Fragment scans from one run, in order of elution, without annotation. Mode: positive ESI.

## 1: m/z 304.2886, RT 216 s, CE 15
-----
(91.0567, 34%)
(120.0807, 2%)
(169.0978, 1%)
(178.9626, 2%)
(190.0762, 3%)
(199.0597, 2%)
(212.2332, 58%)
(213.2343, 3%)
(213.2401, 4%)
(227.0628, 1%)
(252.0623, 1%)
(266.9904, 2%)
(290.7495, 4%)
(304.2881, 100%)
-----

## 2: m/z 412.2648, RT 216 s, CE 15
-----
(93.0726, 19%)
(105.0723, 22%)
(133.1010, 16%)
(142.0771, 15%)
(157.1006, 25%)
(159.1158, 23%)
(171.1152, 31%)
(183.1136, 32%)
(209.1288, 25%)
(213.1579, 15%)
(225.1566, 28%)
(227.1364, 21%)
(237.1572, 15%)
(295.2319, 17%)
(319.2317, 62%)
(337.2380, 69%)
(338.2423, 17%)
(412.2657, 100%)
-----

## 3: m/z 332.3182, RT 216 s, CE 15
-----
(58.0680, 1%)
(91.0569, 13%)
(240.2621, 42%)
(241.2660, 7%)
(332.3179, 100%)
-----

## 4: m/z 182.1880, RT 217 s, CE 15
-----
(83.0892, 17%)
(84.0842, 8%)
(100.1148, 31%)
(137.1074, 4%)
(143.0983, 3%)
(153.0676, 14%)
(155.0856, 9%)
(167.0830, 5%)
(182.1878, 100%)
-----

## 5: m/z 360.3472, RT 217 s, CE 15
-----
(91.0575, 11%)
(92.0595, 2%)
(226.0102, 2%)
(237.8057, 1%)
(268.2910, 35%)
(269.2719, 1%)
(269.2893, 2%)
(269.2975, 6%)
(360.3470, 100%)
-----

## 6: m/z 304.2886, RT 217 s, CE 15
-----
(58.0690, 2%)
(91.0564, 21%)
(107.0869, 2%)
(170.0976, 2%)
(212.2332, 66%)
(213.2341, 5%)
(243.8153, 1%)
(248.9810, 2%)
(250.9583, 3%)
(266.9928, 4%)
(267.0080, 3%)
(277.1939, 2%)
(278.8978, 2%)
(289.2182, 2%)
(304.2902, 100%)
-----

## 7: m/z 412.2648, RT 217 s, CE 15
-----
(105.0714, 36%)
(131.0862, 40%)
(133.1000, 24%)
(143.0874, 32%)
(145.1013, 23%)
(159.1144, 28%)
(169.1000, 27%)
(183.1140, 28%)
(199.1458, 50%)
(201.1591, 24%)
(209.1277, 59%)
(211.1438, 27%)
(213.1583, 24%)
(225.1588, 32%)
(319.2281, 77%)
(337.2387, 81%)
(338.2389, 28%)
(412.2651, 100%)
-----

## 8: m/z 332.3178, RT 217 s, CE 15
-----
(91.0567, 15%)
(92.0609, 1%)
(240.2623, 43%)
(241.2653, 8%)
(332.3181, 100%)
-----

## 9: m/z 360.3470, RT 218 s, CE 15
-----
(91.0567, 14%)
(119.0861, 1%)
(268.2906, 41%)
(269.2906, 3%)
(269.2966, 4%)
(270.2985, 2%)
(360.3459, 100%)
-----

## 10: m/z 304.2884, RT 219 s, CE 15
-----
(58.0682, 3%)
(91.0574, 22%)
(92.0601, 5%)
(117.0675, 2%)
(134.9399, 1%)
(160.1223, 3%)
(179.0822, 3%)
(195.8797, 2%)
(205.0111, 1%)
(212.2326, 61%)
(213.2377, 15%)
(214.2503, 1%)
(282.9684, 3%)
(304.2890, 100%)
-----

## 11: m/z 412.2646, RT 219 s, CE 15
-----
(105.0722, 23%)
(107.0880, 25%)
(131.0867, 23%)
(143.0857, 40%)
(157.1003, 50%)
(159.1151, 29%)
(161.1299, 21%)
(169.0993, 23%)
(183.1148, 24%)
(199.1458, 34%)
(209.1287, 34%)
(211.1445, 30%)
(227.1725, 30%)
(237.1566, 21%)
(295.2325, 25%)
(319.2263, 25%)
(337.2377, 100%)
(412.2659, 61%)
-----

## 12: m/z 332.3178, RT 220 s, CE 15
-----
(91.0569, 14%)
(92.0606, 2%)
(240.2621, 46%)
(241.2653, 9%)
(332.3179, 100%)
-----

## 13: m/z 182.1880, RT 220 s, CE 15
-----
(80.0535, 3%)
(81.0735, 3%)
(83.0633, 2%)
(83.0891, 2%)
(91.0555, 4%)
(100.1146, 24%)
(125.0383, 2%)
(137.1087, 3%)
(141.0687, 2%)
(152.0604, 2%)
(153.0686, 1%)
(166.0760, 2%)
(167.0801, 2%)
(182.1876, 100%)
-----

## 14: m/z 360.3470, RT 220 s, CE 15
-----
(91.0572, 13%)
(92.0608, 2%)
(268.2918, 52%)
(269.2937, 6%)
(270.3020, 1%)
(360.3470, 100%)
-----

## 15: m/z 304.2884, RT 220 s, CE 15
-----
(91.0567, 34%)
(92.0628, 3%)
(136.1105, 2%)
(154.8733, 1%)
(155.1819, 3%)
(157.1035, 2%)
(196.1195, 2%)
(212.2325, 65%)
(213.2320, 5%)
(213.2364, 10%)
(214.2455, 3%)
(219.1112, 1%)
(244.7224, 2%)
(249.1881, 2%)
(265.0092, 2%)
(265.7244, 1%)
(266.9921, 1%)
(304.2884, 100%)
-----

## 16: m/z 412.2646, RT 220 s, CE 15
-----
(105.0708, 22%)
(119.0867, 13%)
(131.0844, 16%)
(145.1004, 30%)
(159.1146, 21%)
(185.1273, 15%)
(197.1290, 14%)
(199.1438, 16%)
(209.1273, 27%)
(210.1322, 13%)
(211.1429, 18%)
(223.1433, 12%)
(227.1352, 13%)
(319.2298, 67%)
(320.2324, 14%)
(337.2380, 58%)
(338.2362, 13%)
(412.2642, 100%)
-----

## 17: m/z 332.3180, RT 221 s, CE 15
-----
(91.0570, 18%)
(92.0600, 1%)
(240.2623, 50%)
(241.2661, 10%)
(332.3174, 100%)
-----

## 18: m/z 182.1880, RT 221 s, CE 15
-----
(54.9906, 2%)
(55.0587, 3%)
(83.0892, 12%)
(84.0904, 6%)
(100.1140, 6%)
(115.0305, 2%)
(119.0066, 2%)
(144.0182, 2%)
(152.0604, 4%)
(155.0870, 2%)
(156.8942, 3%)
(182.1870, 100%)
-----

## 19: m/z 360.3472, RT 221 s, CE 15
-----
(58.0688, 1%)
(65.0408, 1%)
(91.0575, 16%)
(268.2908, 42%)
(269.2900, 3%)
(269.2963, 5%)
(270.2984, 1%)
(306.8298, 1%)
(360.3467, 100%)
-----

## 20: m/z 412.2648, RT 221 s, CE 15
-----
(133.1029, 22%)
(142.0780, 24%)
(143.0858, 29%)
(145.1010, 38%)
(155.0841, 24%)
(157.0989, 21%)
(158.0811, 21%)
(159.1149, 19%)
(185.1280, 20%)
(195.1132, 20%)
(209.1290, 67%)
(210.1318, 19%)
(213.1590, 19%)
(227.1377, 33%)
(319.2275, 75%)
(337.2373, 100%)
(338.2435, 23%)
(412.2646, 70%)
-----

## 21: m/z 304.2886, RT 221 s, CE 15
-----
(65.0421, 1%)
(91.0529, 5%)
(91.0569, 32%)
(92.0606, 5%)
(133.0661, 2%)
(170.1067, 2%)
(212.1729, 5%)
(212.2320, 58%)
(213.2357, 19%)
(222.9343, 2%)
(223.9296, 3%)
(265.0096, 4%)
(289.1053, 2%)
(304.2888, 100%)
-----

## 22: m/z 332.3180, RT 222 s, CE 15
-----
(91.0572, 17%)
(92.0602, 2%)
(240.2628, 43%)
(241.2660, 6%)
(242.2680, 1%)
(332.3183, 100%)
-----

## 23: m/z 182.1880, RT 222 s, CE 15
-----
(83.0880, 13%)
(100.1130, 5%)
(100.1183, 2%)
(128.0627, 5%)
(128.9562, 2%)
(141.9214, 2%)
(152.0587, 1%)
(153.0645, 4%)
(165.0582, 2%)
(182.1879, 100%)
-----

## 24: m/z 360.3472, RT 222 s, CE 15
-----
(91.0566, 15%)
(202.9947, 2%)
(268.2914, 39%)
(269.2940, 6%)
(360.3463, 100%)
-----

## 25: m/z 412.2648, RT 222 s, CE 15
-----
(91.0567, 21%)
(119.0872, 28%)
(131.0855, 26%)
(145.1020, 40%)
(157.0993, 25%)
(159.1165, 22%)
(171.1158, 20%)
(183.1124, 31%)
(185.1299, 24%)
(199.1456, 23%)
(209.1269, 60%)
(227.1738, 25%)
(241.1888, 26%)
(295.2312, 21%)
(319.2312, 74%)
(337.2370, 90%)
(338.2426, 32%)
(412.2635, 100%)
-----

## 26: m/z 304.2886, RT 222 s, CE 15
-----
(81.0746, 3%)
(91.0565, 22%)
(92.0590, 5%)
(104.9915, 1%)
(161.0971, 1%)
(178.9650, 1%)
(199.9546, 1%)
(212.2323, 53%)
(213.2355, 9%)
(214.2373, 1%)
(217.0450, 1%)
(227.9512, 2%)
(230.2417, 2%)
(237.1772, 2%)
(250.9609, 2%)
(304.2882, 100%)
-----

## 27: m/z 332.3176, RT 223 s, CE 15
-----
(91.0567, 17%)
(92.0603, 2%)
(240.2625, 47%)
(241.2657, 8%)
(332.3180, 100%)
-----

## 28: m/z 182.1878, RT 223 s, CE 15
-----
(59.9329, 5%)
(83.0887, 17%)
(98.1004, 5%)
(100.1142, 18%)
(103.0293, 5%)
(129.0685, 4%)
(137.1098, 5%)
(165.0973, 4%)
(166.8209, 2%)
(182.1875, 100%)
-----

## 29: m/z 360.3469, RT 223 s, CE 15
-----
(91.0569, 14%)
(92.0600, 1%)
(268.2916, 43%)
(269.2943, 10%)
(270.2961, 1%)
(360.3468, 100%)
-----

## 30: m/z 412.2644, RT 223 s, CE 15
-----
(145.1014, 31%)
(157.0999, 48%)
(171.1135, 30%)
(183.1149, 34%)
(185.1306, 36%)
(199.1423, 30%)
(209.1293, 68%)
(213.1593, 33%)
(223.1405, 28%)
(227.1369, 29%)
(227.1744, 31%)
(237.1575, 35%)
(295.2312, 29%)
(319.2285, 95%)
(320.2315, 32%)
(337.2379, 100%)
(412.2585, 40%)
(412.2662, 81%)
-----

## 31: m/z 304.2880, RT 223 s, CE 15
-----
(91.0575, 35%)
(92.0635, 1%)
(108.0889, 2%)
(121.0761, 3%)
(144.9262, 2%)
(172.1237, 1%)
(212.1300, 2%)
(212.2325, 60%)
(213.2387, 18%)
(213.8380, 2%)
(217.1192, 2%)
(230.2417, 2%)
(246.9531, 2%)
(248.9747, 2%)
(253.0911, 1%)
(265.0139, 1%)
(288.2249, 2%)
(304.2879, 100%)
-----

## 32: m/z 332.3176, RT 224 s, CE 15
-----
(91.0569, 18%)
(92.0599, 2%)
(240.2621, 45%)
(241.2648, 7%)
(332.3177, 100%)
-----

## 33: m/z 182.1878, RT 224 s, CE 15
-----
(83.0885, 2%)
(100.1146, 24%)
(102.9702, 2%)
(124.0940, 2%)
(140.8453, 3%)
(141.0683, 2%)
(143.0723, 4%)
(147.0699, 2%)
(153.0681, 6%)
(182.1878, 100%)
-----

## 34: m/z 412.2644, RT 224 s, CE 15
-----
(105.0726, 28%)
(107.0882, 18%)
(145.1025, 18%)
(147.1168, 28%)
(155.0852, 18%)
(157.0994, 28%)
(171.1148, 22%)
(183.1141, 24%)
(199.1455, 30%)
(209.1278, 34%)
(227.1351, 20%)
(227.1737, 26%)
(263.1736, 23%)
(295.2307, 27%)
(319.2293, 100%)
(337.2400, 88%)
(412.2629, 79%)
(412.2705, 23%)
-----

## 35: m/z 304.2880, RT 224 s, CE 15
-----
(91.0570, 26%)
(92.0606, 1%)
(112.1116, 1%)
(134.0960, 2%)
(158.0843, 2%)
(161.0721, 2%)
(168.1741, 1%)
(196.9682, 3%)
(205.1082, 2%)
(212.2324, 53%)
(213.2376, 8%)
(230.2436, 2%)
(242.7272, 2%)
(250.9582, 2%)
(266.9878, 3%)
(269.8099, 1%)
(304.2889, 100%)
-----

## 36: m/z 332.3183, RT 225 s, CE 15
-----
(91.0568, 15%)
(92.0595, 1%)
(240.2621, 39%)
(241.2655, 7%)
(332.3178, 100%)
-----

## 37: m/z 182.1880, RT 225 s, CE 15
-----
(56.9682, 3%)
(81.9763, 2%)
(83.0882, 2%)
(97.1223, 5%)
(100.1132, 20%)
(116.9877, 4%)
(123.0832, 3%)
(124.0478, 2%)
(125.0404, 2%)
(128.0633, 6%)
(140.1630, 3%)
(141.8415, 2%)
(141.9834, 2%)
(144.9006, 2%)
(150.9603, 2%)
(156.0864, 3%)
(170.1093, 4%)
(182.1878, 100%)
-----

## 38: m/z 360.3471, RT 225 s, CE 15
-----
(91.0568, 15%)
(92.0606, 1%)
(268.2918, 41%)
(269.2928, 7%)
(271.0562, 1%)
(360.3475, 100%)
-----

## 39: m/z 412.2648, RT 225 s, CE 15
-----
(131.0889, 20%)
(157.0997, 27%)
(159.1179, 22%)
(161.1317, 22%)
(171.1150, 40%)
(181.0992, 22%)
(183.1147, 28%)
(185.1295, 27%)
(199.1466, 26%)
(209.1283, 53%)
(211.1423, 32%)
(227.1375, 42%)
(227.1725, 22%)
(319.2300, 40%)
(337.2392, 100%)
(338.2411, 27%)
(412.2624, 60%)
(412.2710, 25%)
-----

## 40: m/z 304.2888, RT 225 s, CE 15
-----
(58.0687, 5%)
(91.0570, 33%)
(134.0970, 1%)
(138.0688, 1%)
(188.8328, 2%)
(212.2330, 53%)
(213.2354, 13%)
(235.1397, 2%)
(242.8366, 1%)
(256.0760, 2%)
(304.2887, 100%)
-----

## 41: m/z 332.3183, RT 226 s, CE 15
-----
(91.0569, 17%)
(92.0605, 2%)
(240.2620, 43%)
(241.2653, 7%)
(332.3181, 100%)
-----

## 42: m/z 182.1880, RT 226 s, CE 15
-----
(83.0015, 2%)
(83.0871, 6%)
(98.9627, 3%)
(100.1150, 36%)
(100.9730, 3%)
(101.1202, 6%)
(101.9518, 2%)
(111.0555, 7%)
(124.0224, 6%)
(136.0837, 3%)
(138.1159, 2%)
(147.0683, 4%)
(153.0673, 5%)
(154.0741, 3%)
(166.1075, 2%)
(182.1879, 100%)
-----

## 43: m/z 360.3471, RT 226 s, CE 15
-----
(91.0572, 8%)
(92.0607, 3%)
(268.2905, 35%)
(269.2940, 9%)
(270.2981, 1%)
(334.1140, 1%)
(360.3469, 100%)
-----

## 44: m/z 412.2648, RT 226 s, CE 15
-----
(91.0571, 17%)
(105.0725, 19%)
(143.0855, 28%)
(145.1009, 18%)
(147.1162, 15%)
(157.1023, 33%)
(159.1161, 28%)
(169.0997, 31%)
(185.1290, 17%)
(199.1459, 16%)
(209.1263, 40%)
(211.1422, 27%)
(227.1746, 17%)
(295.2329, 16%)
(319.2308, 53%)
(337.2387, 97%)
(338.2442, 25%)
(412.2651, 100%)
-----

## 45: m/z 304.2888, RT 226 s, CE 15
-----
(91.0568, 22%)
(148.1100, 2%)
(173.1295, 3%)
(175.1046, 1%)
(203.1147, 1%)
(212.1628, 1%)
(212.2331, 50%)
(213.2372, 9%)
(219.0328, 1%)
(220.1444, 2%)
(225.8294, 1%)
(226.0722, 1%)
(250.9599, 2%)
(252.9426, 1%)
(265.0104, 2%)
(278.1471, 2%)
(304.2879, 100%)
-----

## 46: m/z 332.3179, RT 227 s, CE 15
-----
(91.0570, 18%)
(92.0600, 2%)
(240.2622, 42%)
(241.2653, 8%)
(332.3177, 100%)
-----

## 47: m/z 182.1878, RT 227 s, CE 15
-----
(83.0874, 6%)
(100.1162, 2%)
(108.0683, 3%)
(129.0632, 2%)
(142.0818, 3%)
(143.0851, 2%)
(152.0602, 3%)
(153.8827, 1%)
(154.0772, 2%)
(157.1173, 3%)
(164.0657, 3%)
(165.0650, 1%)
(182.1875, 100%)
-----

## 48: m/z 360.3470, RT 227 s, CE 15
-----
(91.0569, 16%)
(92.0606, 1%)
(268.2902, 42%)
(269.2946, 5%)
(360.3467, 100%)
-----

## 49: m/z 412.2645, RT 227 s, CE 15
-----
(105.0717, 25%)
(143.0865, 20%)
(157.1006, 33%)
(159.1172, 25%)
(169.0987, 22%)
(171.1158, 45%)
(183.1148, 37%)
(185.1303, 26%)
(199.1421, 20%)
(209.1262, 52%)
(211.1419, 22%)
(225.1585, 21%)
(227.1376, 20%)
(227.1750, 29%)
(319.2289, 79%)
(337.2403, 73%)
(338.2431, 31%)
(412.2637, 100%)
-----

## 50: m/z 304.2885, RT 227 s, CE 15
-----
(91.0574, 25%)
(92.0582, 5%)
(172.1092, 1%)
(212.1299, 1%)
(212.2329, 41%)
(213.2382, 5%)
(221.1962, 1%)
(222.9301, 1%)
(250.9577, 2%)
(253.7939, 2%)
(266.9904, 2%)
(274.0034, 1%)
(277.7765, 2%)
(304.2892, 100%)
-----

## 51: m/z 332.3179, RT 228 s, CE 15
-----
(91.0570, 12%)
(92.0598, 2%)
(240.2624, 41%)
(241.2646, 5%)
(242.2695, 1%)
(332.3180, 100%)
-----

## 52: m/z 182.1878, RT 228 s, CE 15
-----
(83.0891, 5%)
(84.0902, 2%)
(98.1011, 12%)
(98.9746, 2%)
(99.9732, 4%)
(100.1139, 15%)
(122.9805, 2%)
(137.1054, 3%)
(151.0708, 2%)
(155.0845, 9%)
(158.8553, 2%)
(165.1020, 3%)
(182.1882, 100%)
-----

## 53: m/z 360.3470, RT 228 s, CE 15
-----
(91.0567, 17%)
(268.2911, 50%)
(269.2944, 10%)
(270.3029, 1%)
(335.6965, 1%)
(360.3469, 100%)
-----

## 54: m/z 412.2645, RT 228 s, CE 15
-----
(119.0871, 25%)
(143.0846, 18%)
(145.1007, 24%)
(157.1024, 21%)
(158.0796, 22%)
(159.1156, 21%)
(185.1303, 16%)
(197.1284, 18%)
(199.1435, 34%)
(209.1269, 37%)
(211.1436, 16%)
(213.1591, 39%)
(241.1555, 17%)
(241.1886, 16%)
(319.2297, 89%)
(337.2392, 64%)
(338.2428, 39%)
(412.2643, 100%)
-----

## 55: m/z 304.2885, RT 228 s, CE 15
-----
(66.0453, 3%)
(84.0817, 1%)
(91.0565, 25%)
(105.0710, 1%)
(127.0868, 1%)
(143.0857, 2%)
(146.1087, 2%)
(202.9184, 2%)
(212.2334, 46%)
(213.2347, 1%)
(213.2406, 3%)
(231.0728, 1%)
(247.0731, 1%)
(248.9843, 2%)
(261.2135, 2%)
(270.0011, 2%)
(270.9666, 1%)
(304.2894, 100%)
-----

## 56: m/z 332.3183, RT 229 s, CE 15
-----
(91.0569, 17%)
(92.0602, 1%)
(240.2622, 40%)
(241.2647, 9%)
(332.3178, 100%)
-----

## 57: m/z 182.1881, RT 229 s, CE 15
-----
(75.0262, 2%)
(83.0872, 5%)
(83.0910, 1%)
(84.0842, 4%)
(98.0984, 4%)
(100.1150, 22%)
(128.0579, 2%)
(129.0704, 4%)
(136.0249, 2%)
(141.0568, 2%)
(153.0712, 4%)
(155.0866, 6%)
(156.0955, 4%)
(168.0868, 3%)
(182.1871, 100%)
-----

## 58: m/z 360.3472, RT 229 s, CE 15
-----
(91.0566, 16%)
(268.2906, 40%)
(269.2940, 9%)
(291.3102, 1%)
(360.3460, 100%)
-----

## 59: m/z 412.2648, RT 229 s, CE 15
-----
(105.0727, 17%)
(131.0852, 16%)
(145.1019, 31%)
(147.1179, 19%)
(157.0996, 21%)
(171.1149, 24%)
(183.1155, 36%)
(185.1292, 24%)
(199.1434, 22%)
(209.1279, 56%)
(213.1587, 28%)
(227.1383, 37%)
(227.1739, 31%)
(228.1787, 16%)
(319.2297, 43%)
(337.2381, 100%)
(338.2413, 22%)
(412.2631, 94%)
-----

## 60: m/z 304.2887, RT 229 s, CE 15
-----
(58.0682, 3%)
(65.0407, 2%)
(91.0576, 37%)
(92.0606, 1%)
(125.0718, 1%)
(177.1271, 2%)
(192.9740, 2%)
(212.2326, 46%)
(213.2364, 8%)
(213.2446, 2%)
(220.9655, 1%)
(223.0815, 1%)
(240.9447, 2%)
(248.9803, 4%)
(249.2145, 2%)
(265.0174, 2%)
(266.0169, 2%)
(304.2897, 100%)
-----

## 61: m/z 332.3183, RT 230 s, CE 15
-----
(91.0572, 15%)
(92.0607, 2%)
(240.2620, 44%)
(241.2658, 7%)
(332.3182, 100%)
-----

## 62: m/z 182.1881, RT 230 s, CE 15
-----
(60.9541, 1%)
(83.0891, 3%)
(89.8865, 2%)
(98.9667, 2%)
(100.1149, 8%)
(100.9810, 5%)
(101.1179, 5%)
(101.9526, 3%)
(107.0885, 4%)
(142.0789, 3%)
(152.0649, 6%)
(166.1009, 2%)
(174.1732, 1%)
(182.1869, 100%)
-----

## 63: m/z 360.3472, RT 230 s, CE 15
-----
(91.0565, 16%)
(92.0606, 3%)
(268.2912, 49%)
(269.2894, 4%)
(269.2957, 8%)
(329.2588, 1%)
(360.3476, 100%)
-----

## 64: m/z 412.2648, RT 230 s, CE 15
-----
(105.0719, 20%)
(157.1004, 36%)
(159.1147, 36%)
(169.0986, 24%)
(171.1144, 27%)
(197.1297, 28%)
(201.1593, 20%)
(209.1254, 23%)
(209.1300, 43%)
(211.1468, 19%)
(213.1587, 34%)
(225.1588, 18%)
(227.1389, 21%)
(227.1732, 22%)
(319.2298, 75%)
(337.2384, 100%)
(338.2409, 29%)
(412.2641, 91%)
-----

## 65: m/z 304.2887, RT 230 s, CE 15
-----
(58.0680, 2%)
(91.0560, 37%)
(134.0940, 2%)
(136.1109, 1%)
(157.1006, 2%)
(165.0692, 3%)
(203.0868, 1%)
(211.1442, 2%)
(212.2330, 47%)
(213.2308, 3%)
(213.2376, 3%)
(214.2311, 1%)
(230.2406, 1%)
(246.1225, 1%)
(250.9567, 2%)
(251.0984, 1%)
(266.0411, 1%)
(304.2884, 100%)
-----

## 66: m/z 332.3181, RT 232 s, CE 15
-----
(91.0568, 20%)
(92.0600, 1%)
(240.2619, 48%)
(241.2651, 8%)
(332.3176, 100%)
-----

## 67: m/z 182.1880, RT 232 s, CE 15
-----
(82.0185, 3%)
(83.0890, 37%)
(100.1132, 18%)
(101.1190, 5%)
(106.0669, 5%)
(137.1098, 4%)
(152.0603, 5%)
(154.9078, 5%)
(167.0784, 6%)
(182.1871, 100%)
-----

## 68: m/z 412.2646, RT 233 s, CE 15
-----
(105.0739, 15%)
(133.1022, 15%)
(143.0854, 16%)
(147.1168, 26%)
(155.0844, 16%)
(157.1016, 24%)
(159.1143, 22%)
(169.0993, 22%)
(183.1127, 30%)
(185.1317, 15%)
(209.1283, 39%)
(223.1428, 19%)
(239.1706, 17%)
(319.2292, 34%)
(320.2330, 15%)
(337.2384, 86%)
(338.2437, 29%)
(412.2643, 100%)
-----

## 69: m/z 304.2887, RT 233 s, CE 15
-----
(58.0673, 2%)
(91.0558, 18%)
(105.0698, 2%)
(139.9122, 1%)
(152.2005, 1%)
(161.0783, 1%)
(169.1003, 2%)
(178.9625, 1%)
(192.9737, 1%)
(198.2146, 1%)
(205.0107, 2%)
(212.2323, 36%)
(213.2363, 7%)
(223.1344, 1%)
(230.0906, 2%)
(247.0278, 1%)
(265.0138, 1%)
(304.2886, 100%)
-----

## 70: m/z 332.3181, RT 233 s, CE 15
-----
(91.0567, 15%)
(92.0594, 1%)
(240.2619, 44%)
(241.2653, 7%)
(332.3175, 100%)
-----

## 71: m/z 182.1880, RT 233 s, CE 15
-----
(83.0885, 14%)
(98.9755, 8%)
(100.1145, 7%)
(101.1179, 4%)
(115.0888, 4%)
(123.0446, 2%)
(123.0881, 2%)
(128.0643, 6%)
(129.1036, 2%)
(137.1067, 2%)
(140.0453, 3%)
(155.0829, 3%)
(182.1885, 100%)
-----

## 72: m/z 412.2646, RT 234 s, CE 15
-----
(131.0867, 31%)
(133.1013, 17%)
(145.1008, 16%)
(157.1004, 25%)
(158.0808, 18%)
(159.1145, 31%)
(169.0998, 21%)
(185.1316, 25%)
(199.1449, 19%)
(209.1290, 18%)
(211.1428, 18%)
(227.1372, 15%)
(239.1719, 15%)
(319.2281, 85%)
(320.2348, 20%)
(337.2372, 71%)
(338.2411, 41%)
(412.2654, 100%)
-----

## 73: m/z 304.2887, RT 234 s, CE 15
-----
(58.0680, 2%)
(59.0715, 2%)
(91.0566, 24%)
(92.0582, 7%)
(123.0907, 2%)
(212.2317, 74%)
(213.2344, 10%)
(213.2398, 3%)
(215.0963, 2%)
(230.2449, 2%)
(237.0552, 2%)
(242.2039, 2%)
(258.0174, 2%)
(265.0101, 3%)
(304.2872, 100%)
-----

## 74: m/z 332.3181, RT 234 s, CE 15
-----
(91.0567, 17%)
(240.2623, 41%)
(241.2655, 7%)
(332.3182, 100%)
-----

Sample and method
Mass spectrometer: Waters SYNAPT G2-S
